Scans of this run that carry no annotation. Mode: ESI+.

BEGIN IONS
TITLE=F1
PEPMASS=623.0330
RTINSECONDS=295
247.9335 4
287.9445 3
289.9455 7
290.9261 4
331.9538 13
333.9483 4
351.9583 10
353.9542 5
393.9691 23
413.9766 13
415.9700 12
455.9852 17
457.9831 6
475.9922 23
477.9881 47
478.9807 7
540.0048 100
541.0037 10
558.0169 36
559.0175 4
602.0228 4
623.0320 97
END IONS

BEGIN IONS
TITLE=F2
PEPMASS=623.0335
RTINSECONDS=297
287.9453 4
289.9449 7
291.9409 4
329.9598 4
331.9525 12
351.9590 10
353.9537 5
371.9695 5
373.9636 6
393.9706 20
413.9769 13
415.9726 16
455.9908 20
457.9860 7
475.9918 21
477.9901 35
478.9879 6
540.0047 100
541.0109 12
558.0153 30
559.0226 4
623.0317 91
END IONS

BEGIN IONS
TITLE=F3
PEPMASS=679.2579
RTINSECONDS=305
115.0392 22
187.0735 8
188.0697 60
189.0759 8
205.0975 26
233.0939 39
269.0960 15
297.0875 27
298.0934 8
315.1343 86
316.1360 18
329.1100 100
330.1182 15
341.1128 17
347.1239 8
425.1351 18
457.1602 39
458.1645 10
511.1918 20
512.1936 9
529.2032 13
601.2289 7
END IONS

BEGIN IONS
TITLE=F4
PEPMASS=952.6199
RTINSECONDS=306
321.2581 3
339.2652 7
414.2983 100
415.3022 27
416.3065 4
432.3092 21
433.3148 6
450.3196 17
451.3257 4
464.2812 6
END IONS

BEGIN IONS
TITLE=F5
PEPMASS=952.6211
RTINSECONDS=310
339.2681 6
413.3029 18
414.2993 100
415.3046 30
416.3044 5
431.3129 20
432.3101 33
433.3155 11
450.3205 19
451.3237 5
464.2821 6
465.2858 2
472.3002 4
484.3627 17
485.3668 6
488.2841 3
489.3186 12
END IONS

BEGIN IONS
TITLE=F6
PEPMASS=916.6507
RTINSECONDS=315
339.2656 6
340.2724 3
414.2997 100
415.3016 30
416.3055 4
432.3096 23
433.3106 7
450.3210 16
451.3259 6
472.3029 14
END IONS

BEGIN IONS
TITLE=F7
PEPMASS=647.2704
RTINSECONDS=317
115.0389 4
190.0869 8
205.0986 8
255.1123 13
271.1067 5
271.1429 4
273.1242 3
283.1060 4
284.1162 3
285.1216 6
286.1264 6
299.1376 100
300.1425 18
301.1189 9
327.1329 9
329.1448 5
331.1256 4
413.1677 4
441.1653 11
442.1667 3
443.1768 9
647.2700 17
END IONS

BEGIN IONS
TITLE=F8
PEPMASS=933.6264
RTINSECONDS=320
215.1845 2
321.2520 2
339.2661 8
340.2682 3
414.2990 100
415.3026 28
416.3038 5
432.3082 19
433.3111 5
450.3209 11
466.2955 5
467.3058 3
472.3062 2
END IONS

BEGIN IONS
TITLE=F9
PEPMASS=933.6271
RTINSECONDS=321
339.2675 8
340.2769 3
413.2935 2
414.2993 100
415.3006 24
416.3059 3
421.2271 2
432.3085 20
433.3181 5
450.3192 14
451.3167 2
466.2928 5
467.3037 2
472.3081 2
END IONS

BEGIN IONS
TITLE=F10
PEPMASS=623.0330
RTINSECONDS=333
125.9912 4
255.2167 4
289.9422 6
290.9313 5
331.9538 12
333.9467 7
351.9554 7
353.9550 5
373.9621 5
393.9703 21
413.9804 14
415.9731 15
416.9583 4
455.9872 21
457.9884 7
475.9946 22
477.9882 42
478.9809 5
540.0064 100
541.0070 14
558.0132 30
623.0325 91
END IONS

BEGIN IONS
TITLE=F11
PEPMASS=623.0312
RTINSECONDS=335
141.0172 7
177.1636 13
178.1654 8
189.1658 6
269.9358 5
289.9419 7
331.9536 11
351.9608 10
353.9532 6
393.9704 27
395.9680 5
413.9784 12
415.9753 11
455.9875 17
457.9839 9
475.9930 20
477.9871 37
478.9943 5
540.0074 100
541.0056 12
558.0178 39
623.0312 90
END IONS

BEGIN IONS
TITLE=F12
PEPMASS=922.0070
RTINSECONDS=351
123.0382 2
128.0540 5
179.0007 2
184.0677 3
270.9749 2
313.2694 2
337.2744 2
421.2201 3
434.1792 2
454.2890 3
462.2676 3
470.1824 2
472.2951 4
473.3085 3
476.2802 6
491.1351 2
514.3060 3
514.3438 3
526.8140 2
707.1478 2
791.9373 2
922.0163 100
END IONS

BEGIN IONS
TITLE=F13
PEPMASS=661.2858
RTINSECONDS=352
190.0882 6
205.0955 4
217.0975 4
255.1175 12
281.1241 6
283.1110 4
287.1394 6
299.1073 4
299.1372 4
300.1447 9
313.1529 100
314.1564 23
315.1317 8
329.1505 5
331.1248 6
341.1470 11
423.1511 5
425.1635 6
427.1941 6
455.1809 18
457.1920 11
661.2920 13
END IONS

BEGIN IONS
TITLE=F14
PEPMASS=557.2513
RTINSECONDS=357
122.1079 4
140.0645 6
142.9378 57
147.1069 5
151.1220 4
173.1157 4
184.0729 4
199.1557 5
251.1071 5
255.1490 4
255.2159 13
289.1306 6
312.2807 5
318.9291 4
321.1527 6
427.0471 4
456.3220 4
498.0405 4
554.2151 4
554.2552 4
555.2369 10
557.2518 100
END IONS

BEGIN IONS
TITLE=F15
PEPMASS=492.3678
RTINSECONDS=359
105.0740 13
109.1002 11
147.1159 13
149.1310 12
161.1296 15
184.0730 100
200.1218 15
203.1450 11
211.1496 12
215.1672 13
215.1834 19
229.1570 24
231.1730 12
239.1766 11
241.2006 12
243.1821 14
321.2605 36
339.2632 39
414.3077 16
456.3429 31
457.3529 12
479.2000 19
END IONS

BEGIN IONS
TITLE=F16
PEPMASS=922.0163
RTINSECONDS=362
104.1034 8
146.9802 3
184.0754 15
299.1711 3
346.1414 3
421.2050 6
421.2325 6
472.2881 3
473.2395 3
480.3124 2
485.2368 5
502.2969 3
522.3647 4
544.2342 3
544.3348 9
545.3285 4
644.0032 4
677.9727 3
782.5649 4
783.5616 3
790.0061 4
922.0153 100
END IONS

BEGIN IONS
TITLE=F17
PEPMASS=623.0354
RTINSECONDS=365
204.9715 5
269.9391 6
287.9439 6
289.9427 8
290.9254 6
291.9375 5
329.9619 5
331.9518 12
351.9576 11
353.9482 5
373.9657 5
393.9702 20
413.9715 16
415.9715 14
455.9852 17
475.9956 23
477.9905 32
478.9889 5
540.0078 100
541.0098 10
558.0168 32
623.0319 95
END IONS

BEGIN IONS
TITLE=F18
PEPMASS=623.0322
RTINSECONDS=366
287.9482 6
289.9452 10
290.9239 4
331.9554 11
333.9501 4
351.9558 10
353.9599 7
373.9660 5
393.9714 27
395.9657 5
413.9765 17
415.9693 14
455.9831 14
457.9872 8
475.9958 26
477.9901 40
478.9835 7
540.0050 100
541.0092 12
558.0180 34
559.0150 5
623.0300 83
END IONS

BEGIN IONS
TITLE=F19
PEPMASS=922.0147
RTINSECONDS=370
104.1107 5
135.0016 5
168.0756 3
168.9674 3
337.2077 3
397.3093 6
415.3193 3
416.3285 4
421.2307 8
472.2871 11
473.1905 5
473.2246 5
473.2639 11
473.3276 74
473.4183 3
474.2538 3
474.3220 14
475.3139 4
527.3320 4
664.6373 3
677.9688 3
922.0132 100
END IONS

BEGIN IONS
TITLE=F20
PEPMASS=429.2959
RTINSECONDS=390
104.1119 1
121.1048 1
143.0868 1
145.1022 1
149.1340 1
152.1502 1
161.1325 1
163.1523 1
171.1185 1
178.1804 1
184.0705 1
189.0871 1
189.1640 1
199.1336 1
227.1759 1
255.2069 1
271.1984 1
335.1334 1
373.3061 1
399.2628 1
411.3252 1
429.2960 100
END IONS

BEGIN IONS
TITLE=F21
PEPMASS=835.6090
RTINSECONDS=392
184.0730 34
185.0765 4
421.2314 2
429.2017 4
429.2960 100
430.2993 29
431.2592 3
431.3054 2
447.3041 11
448.2809 2
448.3229 3
649.5206 3
832.5683 2
END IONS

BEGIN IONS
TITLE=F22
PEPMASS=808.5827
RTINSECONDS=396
146.9808 30
184.0735 100
185.0728 3
603.5308 7
604.5399 3
625.5164 15
626.5186 7
627.5208 2
749.5098 8
750.5047 4
808.5863 10
END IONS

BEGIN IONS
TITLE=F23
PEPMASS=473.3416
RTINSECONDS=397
184.0708 10
200.9396 4
211.1514 4
220.1414 4
311.1588 4
338.1651 4
355.1060 4
361.9997 4
398.2843 5
456.2817 4
473.3452 100
END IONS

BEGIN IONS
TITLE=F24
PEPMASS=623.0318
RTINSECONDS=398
269.9359 6
287.9485 5
289.9457 8
331.9521 10
351.9578 10
353.9527 6
391.9665 6
393.9686 29
395.9695 5
413.9739 19
414.9666 5
415.9734 19
455.9865 25
457.9778 7
475.9881 24
477.9893 41
478.9859 6
540.0055 100
541.0083 16
558.0121 30
559.0209 5
623.0325 95
END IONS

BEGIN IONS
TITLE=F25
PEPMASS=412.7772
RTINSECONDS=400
124.9995 9
163.0163 30
184.0706 13
216.9774 6
288.1294 5
319.1974 22
320.1946 5
337.2033 100
338.1828 12
338.2082 31
339.2071 8
341.1604 6
341.1967 6
341.2343 14
343.1830 7
345.2133 6
355.2159 30
359.1930 6
359.2420 12
365.2361 5
372.2266 5
411.2736 5
END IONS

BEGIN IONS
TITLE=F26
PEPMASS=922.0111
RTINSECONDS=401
146.9828 6
184.0650 6
202.0695 3
281.2623 3
297.2405 6
301.1397 11
321.9291 3
421.2348 3
467.2468 4
625.5148 4
626.5257 3
724.4086 3
749.4291 3
782.5826 3
783.5202 3
789.9808 7
808.5963 4
809.5638 4
838.5736 3
922.0163 100
END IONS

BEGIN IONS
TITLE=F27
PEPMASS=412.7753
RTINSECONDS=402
124.9991 13
162.9724 6
163.0208 11
184.0703 9
216.9754 7
244.2743 5
319.1929 33
320.1866 9
320.2149 7
337.2024 100
338.1756 7
338.2120 15
339.2158 8
341.2271 16
345.1978 6
355.2224 19
357.2088 6
359.2242 8
359.2500 8
360.2088 6
360.2531 6
365.2216 8
END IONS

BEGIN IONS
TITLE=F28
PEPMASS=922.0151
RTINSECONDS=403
110.0797 5
146.9787 5
186.0643 4
272.0913 5
301.1431 12
337.2660 4
363.0041 4
421.2184 4
463.3368 4
509.1400 4
599.5059 5
604.5167 4
625.4704 4
724.5136 5
782.5671 4
783.5624 7
789.9774 5
808.5448 5
808.5743 8
809.5984 5
809.6450 4
922.0158 100
END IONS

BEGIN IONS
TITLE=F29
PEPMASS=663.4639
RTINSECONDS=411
140.0685 3
184.0101 3
184.0740 48
225.0935 2
237.1217 2
278.8904 2
321.1373 2
367.1767 3
377.1923 2
381.2543 2
401.2428 2
424.7858 2
661.3716 3
663.4600 100
END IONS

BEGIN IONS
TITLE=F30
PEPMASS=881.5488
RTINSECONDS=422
146.9808 3
164.9955 3
184.0762 14
321.1378 13
322.1449 3
373.9828 2
393.2244 2
419.2239 2
421.1093 5
421.2312 100
422.2322 21
424.3007 2
483.2773 2
502.3091 3
603.5457 2
625.5153 2
626.5271 3
749.5212 2
808.5756 3
809.5543 2
809.6029 2
810.5925 4
END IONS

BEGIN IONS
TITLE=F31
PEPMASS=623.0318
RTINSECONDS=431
287.9487 7
289.9379 7
291.9384 6
329.9591 6
331.9553 17
333.9525 5
351.9621 7
373.9588 7
393.9680 20
395.9635 6
411.9784 6
413.9774 13
415.9715 17
455.9895 22
457.9810 9
475.9943 23
477.9932 36
478.9795 5
540.0054 95
541.0051 13
558.0140 29
623.0328 100
END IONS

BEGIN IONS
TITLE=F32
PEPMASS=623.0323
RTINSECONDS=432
274.9287 7
289.9444 7
290.9330 5
291.9365 7
329.9544 5
331.9500 13
351.9598 9
353.9518 6
373.9729 6
393.9681 27
395.9710 6
413.9754 18
415.9709 14
455.9856 20
457.9509 6
457.9853 6
475.9944 23
477.9885 42
540.0096 85
541.0151 11
558.0152 39
623.0334 100
END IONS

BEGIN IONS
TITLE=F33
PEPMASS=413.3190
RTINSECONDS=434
119.0869 1
124.9974 3
143.0127 1
163.0146 3
175.1458 1
198.9706 2
217.1014 1
217.1234 1
221.1296 1
276.0516 1
299.9885 1
319.1887 3
337.2050 14
338.1989 3
339.2083 1
341.6849 1
343.2202 1
347.2331 2
353.1973 1
355.2209 2
359.2494 2
413.3209 100
END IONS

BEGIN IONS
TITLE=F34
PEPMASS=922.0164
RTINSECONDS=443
146.9765 11
184.0702 25
234.9021 4
301.1459 5
318.3160 5
325.0091 6
421.2122 4
599.5024 7
604.5327 4
625.4870 6
625.5334 7
626.5134 5
664.6337 8
723.4917 13
749.5238 14
782.5612 15
783.5333 8
783.6008 8
807.1028 5
808.5895 20
922.0173 100
END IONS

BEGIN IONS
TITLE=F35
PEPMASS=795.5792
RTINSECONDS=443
146.9828 13
184.0728 100
185.0783 7
421.2262 2
599.4982 3
603.5432 2
611.5269 2
625.5173 8
626.5191 6
723.4944 6
749.4203 3
749.5064 8
750.4931 3
780.5522 2
781.5571 2
782.4784 3
782.5646 7
783.5718 5
786.6001 6
787.5962 5
END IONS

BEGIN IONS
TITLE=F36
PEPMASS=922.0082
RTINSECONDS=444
146.9823 20
176.9911 6
184.0073 5
184.0751 13
239.2307 5
390.0922 5
424.3869 5
599.4926 7
625.4996 6
625.5333 7
664.6069 6
723.4915 6
724.5016 7
749.4752 6
750.5148 7
782.5276 5
782.5800 12
783.5361 6
783.5745 9
808.5753 25
809.5932 13
922.0140 100
END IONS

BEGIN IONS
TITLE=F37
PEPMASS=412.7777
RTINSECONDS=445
125.0023 10
143.0857 6
147.9895 5
163.0167 28
175.1039 7
184.0730 24
201.1608 6
319.1454 7
319.1934 21
320.1966 6
337.1180 6
337.2030 100
338.2019 24
339.1708 6
339.2207 15
342.2567 8
349.2987 6
355.2117 29
358.1087 6
359.2383 15
365.2419 14
379.2972 5
END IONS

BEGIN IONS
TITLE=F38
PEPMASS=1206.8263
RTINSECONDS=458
146.9822 23
184.0725 30
185.0763 7
625.5156 20
626.5244 7
749.3536 7
749.4268 6
749.5074 33
750.5178 14
751.5233 6
780.5336 6
781.5417 5
782.5681 21
783.5667 6
808.3111 4
808.3950 7
808.5778 100
809.5858 43
810.6045 24
811.5940 6
823.6254 4
833.5873 4
END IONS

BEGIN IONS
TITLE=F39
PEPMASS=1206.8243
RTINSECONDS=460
146.9893 4
184.0395 5
184.0716 32
185.0788 5
603.5383 6
625.4540 5
625.5081 9
626.4926 6
626.5217 7
627.5271 5
749.4016 6
749.5090 37
750.4031 4
750.5101 11
782.5541 12
787.5997 4
807.5508 5
808.5798 100
809.5851 57
810.5931 22
811.5802 12
812.5645 4
END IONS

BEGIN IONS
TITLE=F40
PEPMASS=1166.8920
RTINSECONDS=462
146.9806 9
184.0726 2
603.5341 3
625.5159 10
626.5152 5
749.5071 23
750.5125 9
751.5139 2
808.5815 100
809.5856 53
810.5891 12
811.5888 4
END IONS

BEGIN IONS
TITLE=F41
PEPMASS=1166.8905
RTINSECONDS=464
146.9821 10
184.0725 4
603.5322 3
625.5148 14
626.5118 5
749.5098 29
750.5132 13
751.5187 3
782.5602 3
808.3587 3
808.5818 100
809.5864 55
810.5881 15
811.5991 3
END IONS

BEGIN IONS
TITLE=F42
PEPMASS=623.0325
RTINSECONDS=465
287.9471 5
289.9395 8
329.9619 7
331.9562 17
351.9686 5
352.9433 6
393.9735 17
413.9793 18
414.9576 6
415.9680 15
416.9586 5
455.9911 16
457.9827 11
475.9907 28
477.9857 36
478.9778 5
520.0087 5
540.0016 100
541.0040 14
557.9484 6
558.0106 30
623.0305 95
END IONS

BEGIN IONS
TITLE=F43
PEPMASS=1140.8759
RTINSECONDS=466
146.9817 19
184.0694 16
599.4883 11
721.4738 10
723.4077 11
723.4968 34
724.5126 16
725.5226 8
749.5206 13
760.5430 9
780.5551 11
781.5267 7
781.5656 12
782.4179 7
782.5594 100
783.5727 51
784.5138 7
784.5834 8
785.5821 7
808.5904 45
809.5330 8
809.6140 15
END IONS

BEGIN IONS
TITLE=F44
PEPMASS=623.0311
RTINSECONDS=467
289.0063 5
289.9406 10
291.9342 6
292.9302 8
331.9515 15
349.9567 6
351.9611 11
353.9608 5
393.9675 25
395.9739 6
413.9732 13
415.9656 16
416.9539 5
455.9843 20
457.9823 6
475.9937 25
477.9856 33
478.9781 6
540.0087 100
541.0012 10
558.0169 42
623.0327 91
END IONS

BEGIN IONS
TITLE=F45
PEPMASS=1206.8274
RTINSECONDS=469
146.9819 14
184.0720 25
625.4574 4
625.5200 11
626.5169 12
749.5061 17
750.5014 12
751.4276 4
751.5096 5
780.5607 4
782.5645 7
783.5569 3
783.5872 3
786.5436 4
788.6036 3
806.5626 3
807.5847 4
808.4382 7
808.5842 100
809.5872 48
810.5819 19
811.5293 5
END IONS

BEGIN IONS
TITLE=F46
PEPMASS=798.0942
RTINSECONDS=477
146.9824 11
184.0731 100
185.0779 4
603.5361 2
625.5193 6
723.4921 3
749.5009 7
750.5189 3
782.5672 7
783.5684 3
786.6078 10
787.6036 5
796.5500 3
796.5938 2
END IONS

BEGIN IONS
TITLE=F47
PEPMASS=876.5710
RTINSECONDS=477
146.9320 5
146.9831 82
164.9948 5
184.0733 19
465.2340 6
502.3136 5
506.3643 8
603.5297 16
604.5481 9
625.3828 5
625.5112 49
626.5027 16
627.5172 10
749.3782 7
749.4987 46
750.4151 5
750.5126 20
808.4784 10
808.5804 100
809.4868 6
809.5884 42
810.5707 17
END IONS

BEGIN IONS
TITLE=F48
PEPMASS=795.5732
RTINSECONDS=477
146.9817 15
184.0729 100
185.0773 6
625.5157 7
626.5223 3
723.4911 3
749.5118 9
750.5041 3
780.5468 2
782.5592 6
783.5680 2
786.5974 12
787.5988 5
END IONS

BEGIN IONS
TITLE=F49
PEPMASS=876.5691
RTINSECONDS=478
146.9399 6
146.9810 75
147.9857 5
164.9929 5
184.0723 35
421.2452 4
502.3252 6
603.4879 9
603.5374 27
604.4916 6
604.5471 7
625.3246 4
625.5179 63
626.5179 27
747.5001 6
749.3879 8
749.4986 48
750.5122 25
751.5091 6
808.5876 100
809.5815 42
810.5858 14
END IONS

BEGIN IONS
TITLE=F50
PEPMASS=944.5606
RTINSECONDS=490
146.9800 64
164.9908 17
184.0723 23
315.0065 9
325.0010 12
465.2265 9
599.4518 7
603.5319 37
625.5154 44
626.5169 24
749.3894 12
749.5105 52
750.4158 10
750.5213 25
808.5128 36
808.5858 100
809.5835 85
810.5231 10
810.5936 21
811.5477 9
811.5883 8
876.5823 9
END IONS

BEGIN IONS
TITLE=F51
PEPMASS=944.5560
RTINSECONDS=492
137.1303 4
146.9812 43
164.9971 6
184.0708 4
324.9982 10
421.2549 5
528.3361 5
603.5355 9
625.5184 26
626.4702 8
626.5211 17
749.3815 6
749.5127 35
750.5035 14
751.5746 4
807.5721 4
808.4196 5
808.5837 100
809.4481 4
809.5143 11
809.5839 35
810.5917 10
END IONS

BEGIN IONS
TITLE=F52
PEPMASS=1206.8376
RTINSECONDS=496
146.9799 9
184.0733 23
603.5116 3
603.5437 3
625.4793 5
625.5250 12
626.5164 7
627.5297 3
749.5098 20
750.5175 14
751.5177 7
780.5674 5
781.5662 3
782.5619 7
783.5916 5
786.5858 6
808.5820 100
809.4557 4
809.5396 19
809.5872 47
810.3550 3
810.5879 20
END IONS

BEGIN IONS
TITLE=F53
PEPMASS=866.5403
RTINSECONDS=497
146.9802 65
164.9947 14
184.0721 46
226.9583 10
421.2369 9
603.4936 14
603.5419 17
604.5190 10
625.4282 9
625.5122 50
626.5103 18
626.5497 11
749.4095 14
749.4819 31
749.5226 30
750.5273 27
783.5765 8
808.4917 17
808.5801 100
809.5380 30
809.5839 42
810.6009 10
END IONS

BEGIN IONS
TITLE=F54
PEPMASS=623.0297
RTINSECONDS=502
125.9942 5
206.9706 6
269.9386 6
289.9368 7
291.9336 8
329.9572 8
331.9495 20
333.9451 5
353.9525 6
393.9698 22
411.9862 8
413.9761 12
415.9673 8
455.9874 32
457.9818 11
475.9914 19
477.9879 42
540.0049 90
541.0063 15
558.0101 39
621.4395 8
623.0291 100
END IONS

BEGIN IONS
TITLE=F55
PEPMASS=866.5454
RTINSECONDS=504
146.9808 100
184.0735 25
264.2584 17
265.2707 20
421.2363 25
524.3141 7
603.5191 20
611.4802 9
614.5054 8
625.4233 10
625.5154 50
626.4473 8
626.5108 19
627.5248 9
749.5161 46
750.5150 27
751.5108 7
796.5612 12
808.5770 94
809.5855 47
810.5874 23
866.5538 7
END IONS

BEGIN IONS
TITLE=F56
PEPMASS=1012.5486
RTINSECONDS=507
146.9833 41
147.9848 6
184.0705 16
599.4653 5
603.5406 6
604.5409 6
625.5206 28
626.5106 10
626.5519 9
749.5070 57
750.5257 14
751.5013 8
782.5728 9
806.5765 11
808.4130 6
808.5001 23
808.5811 100
809.4850 15
809.5772 64
810.5858 17
835.6392 7
876.5993 8
END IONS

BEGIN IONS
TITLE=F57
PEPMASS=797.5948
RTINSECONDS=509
146.9806 15
184.0733 100
185.0739 5
597.4840 2
625.5165 8
626.5213 4
723.4994 3
737.4404 2
737.4951 3
749.5021 10
750.5117 4
751.5184 2
780.5597 2
782.5605 6
783.5807 3
786.6045 10
787.6094 5
797.5831 4
END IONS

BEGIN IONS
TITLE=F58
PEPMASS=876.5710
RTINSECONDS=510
146.9802 57
164.9859 5
184.0719 10
263.2399 5
305.9807 4
421.2338 7
603.4839 8
603.5382 16
604.5342 10
623.5015 5
625.4119 6
625.5137 46
626.5266 19
627.5275 5
749.3904 4
749.5023 51
750.5111 26
751.5145 11
808.4351 8
808.5847 100
809.5828 42
810.5862 11
END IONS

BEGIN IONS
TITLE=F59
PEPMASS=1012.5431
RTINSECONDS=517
146.9811 31
164.9740 7
184.0692 11
421.2306 7
466.2506 5
604.5513 8
625.5155 30
626.5272 9
627.5260 5
749.5104 22
750.5174 25
751.5193 6
780.5616 6
781.5268 5
782.5543 5
782.5919 5
808.3854 5
808.4626 9
808.5769 100
809.4390 6
809.5790 46
810.5737 19
END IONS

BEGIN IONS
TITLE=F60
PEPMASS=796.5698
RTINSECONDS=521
146.9825 19
184.0735 100
185.0787 8
613.4944 7
614.4908 3
625.5137 8
626.5037 3
723.4977 3
737.3991 3
737.4781 11
738.5138 6
739.5212 2
749.4263 2
749.5018 8
750.4869 4
751.5336 2
780.5388 3
782.5580 8
783.5707 5
786.5984 14
787.6080 5
794.5801 4
END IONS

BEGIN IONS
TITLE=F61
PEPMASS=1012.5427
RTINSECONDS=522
146.9822 19
164.9849 5
184.0783 9
325.1539 4
331.0535 5
603.4669 4
604.5539 5
625.5118 22
626.5291 8
627.5263 8
749.5069 21
750.5200 15
781.5341 4
807.5557 4
808.4951 15
808.5804 100
809.4388 6
809.5903 40
810.5861 17
811.5972 6
835.5443 6
940.5876 8
END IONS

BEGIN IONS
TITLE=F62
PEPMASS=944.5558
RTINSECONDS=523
146.9802 51
164.9929 7
422.2322 6
547.4576 8
603.5146 14
625.5100 41
626.4888 11
626.5204 11
749.5079 52
750.5109 18
780.5458 7
782.5450 6
808.5781 100
809.4228 7
809.4957 19
809.5880 54
810.5868 22
940.5980 17
941.5800 9
941.6235 13
942.5377 9
942.6183 9
END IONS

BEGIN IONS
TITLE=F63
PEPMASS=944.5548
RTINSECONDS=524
146.9830 59
352.8893 5
421.2371 8
524.2876 5
593.4287 5
603.5303 13
625.5100 30
626.4445 8
626.5196 22
627.5343 5
749.3763 5
749.5112 40
750.5087 22
808.4451 10
808.5837 100
809.5840 29
810.5847 18
866.6727 4
867.6397 5
940.5815 15
941.5964 8
942.5764 4
END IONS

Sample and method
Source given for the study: animalia
Mass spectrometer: maXis
Preparation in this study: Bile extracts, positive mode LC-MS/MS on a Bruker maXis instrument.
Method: positive mode LC-MS/MS, maXis
Material: bile
Title: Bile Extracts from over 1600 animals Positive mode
